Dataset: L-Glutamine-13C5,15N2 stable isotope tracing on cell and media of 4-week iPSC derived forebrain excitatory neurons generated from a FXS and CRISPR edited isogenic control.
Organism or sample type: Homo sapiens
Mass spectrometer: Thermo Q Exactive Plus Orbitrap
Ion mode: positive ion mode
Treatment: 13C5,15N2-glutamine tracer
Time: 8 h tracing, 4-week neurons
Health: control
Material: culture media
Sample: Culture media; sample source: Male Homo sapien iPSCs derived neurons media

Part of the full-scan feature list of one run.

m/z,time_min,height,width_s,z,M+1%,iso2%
400.887,1.14,3.5e4,32,-,-,-
140.959,1.14,3.3e4,39,-,-,-
284.207,1.14,3.1e4,17,-,-,-
214.180,1.14,3.0e4,9,-,-,-
285.335,1.14,2.9e4,15,-,-,-
172.146,1.14,2.8e4,16,-,-,-
125.060,1.14,2.6e4,13,-,-,-
232.181,1.17,3.5e4,54,-,-,-
225.123,1.17,3.4e4,44,-,-,-
322.910,1.17,3.2e4,23,-,-,-
664.457,1.19,3.3e4,29,-,-,-
105.045,1.21,1.2e5,38,-,-,-
123.117,1.21,3.9e4,96,-,-,-
186.149,1.21,3.6e4,71,-,-,-
111.044,1.21,3.4e4,20,-,-,-
377.229,1.21,3.1e4,28,-,-,-
118.087,1.24,6.1e5,29,-,-,-
140.082,1.24,2.3e5,108,-,-,-
339.312,1.24,1.6e5,63,-,-,-
274.910,1.24,4.6e4,36,-,-,-
188.129,1.24,4.5e4,63,-,-,-
772.273,1.24,4.3e4,82,-,-,-
105.034,1.24,4.1e4,50,-,-,-
223.154,1.24,3.5e4,16,-,-,-
241.180,1.24,3.0e4,12,-,-,-
847.291,1.24,2.8e4,16,-,-,-
245.150,1.24,2.6e4,12,-,-,-
182.190,1.26,1.2e5,54,-,-,-
236.073,1.26,4.3e4,82,-,-,-
176.082,1.26,3.9e4,15,-,-,-
124.112,1.26,3.5e4,15,-,-,-
291.243,1.26,3.4e4,25,-,-,-
111.067,1.26,3.4e4,25,-,-,-
169.072,1.26,3.4e4,20,-,-,-
97.065,1.26,3.0e4,20,-,-,-
186.944,1.26,2.6e4,12,-,-,-
101.035,1.29,4.0e4,79,-,-,-
184.920,1.29,3.8e4,63,-,-,-
177.077,1.29,3.7e4,54,-,-,-
173.137,1.29,3.6e4,17,-,-,-
95.024,1.29,3.0e4,22,-,-,-
708.511,1.31,4.3e4,13,-,-,-
129.055,1.31,4.0e4,41,-,-,-
203.107,1.31,2.8e4,19,-,-,-
146.060,1.31,2.4e4,10,-,-,-
133.097,1.34,4.0e4,17,-,-,-
107.086,1.34,3.4e4,47,-,-,-
121.101,1.34,3.2e4,16,-,-,-
278.211,1.34,2.8e4,10,-,-,-
222.149,1.36,4.1e4,57,-,-,-
185.129,1.36,3.9e4,67,-,-,-
370.234,1.36,3.8e4,22,-,-,-
340.315,1.36,3.7e4,36,-,-,-
332.185,1.36,2.8e4,9,-,-,-
170.129,1.38,3.8e4,55,-,-,-
116.082,1.38,3.2e4,32,-,-,-
164.107,1.38,3.2e4,28,-,-,-
105.045,1.41,1.2e5,17,-,-,-
133.101,1.41,4.0e4,38,-,-,-
836.768,1.41,2.8e4,10,-,-,-
256.059,1.43,4.4e4,45,-,-,-
207.124,1.43,3.9e4,55,-,-,-
158.165,1.43,2.9e4,15,-,-,-
234.918,1.46,6.8e4,95,-,-,-
172.112,1.46,4.7e4,34,-,-,-
79.022,1.46,4.6e4,25,-,-,-
105.074,1.46,4.0e4,32,-,-,-
244.191,1.46,3.4e4,15,-,-,-
178.086,1.48,4.2e4,13,-,-,-
254.175,1.48,4.1e4,45,-,-,-
140.959,1.48,3.6e4,16,-,-,-
362.023,1.48,3.4e4,16,-,-,-
850.783,1.48,2.6e4,22,-,-,-
172.181,1.51,3.7e4,19,-,-,-
134.118,1.51,2.9e4,22,-,-,-
253.191,1.51,2.8e4,25,-,-,-
73.077,1.53,6.8e5,57,-,-,-
168.066,1.53,3.8e4,83,-,-,-
214.108,1.53,2.5e4,9,-,-,-
85.040,1.55,3.8e4,35,-,-,-
273.167,1.55,2.7e4,16,-,-,-
142.159,1.55,2.3e4,10,-,-,-
76.076,1.58,7.1e4,111,-,-,-
174.113,1.58,4.5e4,90,-,-,-
209.190,1.58,4.2e4,58,-,-,-
232.119,1.58,2.9e4,17,-,-,-
206.154,1.58,2.8e4,15,-,-,-
146.118,1.60,4.2e4,86,-,-,-
394.353,1.60,4.1e4,38,-,-,-
155.093,1.60,3.8e4,35,-,-,-
162.103,1.60,3.4e4,19,-,-,-
191.093,1.63,4.6e4,80,-,-,-
286.238,1.63,4.4e4,77,-,-,-
200.165,1.63,3.6e4,17,-,-,-
192.102,1.63,3.4e4,22,-,-,-
184.097,1.63,3.4e4,15,-,-,-
145.076,1.63,2.8e4,17,-,-,-
194.093,1.63,2.8e4,34,-,-,-
336.311,1.63,2.6e4,16,-,-,-
97.077,1.65,6.2e5,58,-,-,-
